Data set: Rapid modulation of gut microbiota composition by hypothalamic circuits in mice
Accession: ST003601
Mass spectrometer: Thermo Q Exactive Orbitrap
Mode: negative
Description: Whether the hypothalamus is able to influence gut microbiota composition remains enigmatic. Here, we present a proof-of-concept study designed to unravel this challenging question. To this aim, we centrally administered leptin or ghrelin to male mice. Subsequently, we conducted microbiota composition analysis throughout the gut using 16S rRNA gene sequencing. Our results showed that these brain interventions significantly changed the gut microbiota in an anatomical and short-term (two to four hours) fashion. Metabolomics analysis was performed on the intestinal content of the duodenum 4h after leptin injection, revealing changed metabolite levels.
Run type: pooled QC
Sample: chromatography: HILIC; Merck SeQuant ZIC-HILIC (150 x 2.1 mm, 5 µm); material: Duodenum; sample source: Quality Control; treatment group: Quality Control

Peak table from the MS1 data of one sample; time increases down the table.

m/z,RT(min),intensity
80.9753,24.30,1.1e6
128.0367,24.56,4.6e6
91.0044,24.78,2.3e8
128.0367,24.78,3.1e6
91.0015,24.99,1.6e6
164.8371,24.99,1.4e6
216.8773,25.10,2.0e6
241.8993,25.10,1.3e6
214.8807,25.31,6.8e6
61.9883,25.31,6.0e6
128.0367,25.47,3.6e6
128.0366,25.63,3.4e6
187.8620,25.74,1.4e7
191.8560,25.74,1.4e6
91.0044,25.79,2.2e8
164.8372,25.79,1.7e6
61.9883,25.84,6.3e6
159.8798,25.90,1.0e6
128.0367,25.95,4.2e6
255.8222,26.22,1.5e6
257.8193,26.22,1.5e6
119.9483,26.33,1.7e6
91.0044,26.49,1.9e8
128.0367,26.49,7.2e6
91.0045,26.75,1.8e8
80.9753,27.02,1.2e6
160.8432,27.13,7.3e6
91.0044,27.19,1.9e8
164.8372,27.19,2.3e6
119.9484,27.45,2.4e6
91.0044,27.50,1.5e8
93.0088,27.56,1.6e6
128.0366,27.61,2.7e6
146.9672,27.72,1.3e7
91.0044,27.82,1.6e8
128.0366,27.93,2.7e6
91.0044,28.14,1.5e8
146.9672,28.14,1.3e7
61.9883,28.20,1.1e7
128.0366,28.46,2.4e6
91.0043,28.62,1.3e8
61.9883,28.68,1.1e7
86.0001,29.05,1.1e6
146.9671,29.26,1.1e7
61.9883,29.26,1.0e7
121.9453,29.32,1.1e6
93.0086,29.32,1.0e6
91.0044,29.48,9.9e7
61.9883,29.48,1.0e7
80.9753,29.59,1.1e6
61.9883,29.75,1.1e7
146.9672,29.96,7.8e6
149.9956,29.96,5.0e6
61.9883,30.12,9.1e6
91.0044,30.28,8.5e7
86.0001,30.28,1.4e6
128.0366,30.34,1.8e6
61.9883,30.39,8.4e6
80.9753,30.44,1.3e6
61.9884,30.50,8.0e6
92.0078,30.50,1.8e6
146.9671,30.60,7.4e6
149.9956,30.66,5.7e6
80.9753,30.66,1.3e6
133.0155,30.71,1.6e6
121.9454,30.71,1.0e6
61.9883,30.77,8.2e6
91.0043,30.93,8.2e7
80.9753,30.93,1.3e6
61.9883,31.09,8.9e6
149.9956,31.41,5.5e6
91.0044,31.46,8.2e7
61.9883,31.73,9.5e6
86.0001,31.73,1.5e6
132.8691,31.73,1.0e6
146.9672,31.95,8.1e6
149.9956,32.00,5.4e6
61.9883,32.11,9.6e6
133.0156,32.11,1.4e6
146.9672,32.38,8.1e6
149.9956,32.38,5.4e6
80.9753,32.38,1.3e6
91.0044,32.43,8.1e7
86.0001,32.43,1.6e6
89.0251,32.48,1.3e6
132.8691,32.48,1.1e6
92.0078,32.59,1.7e6
86.0002,32.59,1.4e6
146.9672,32.70,8.3e6
149.9956,32.70,5.8e6
128.0366,32.70,1.7e6
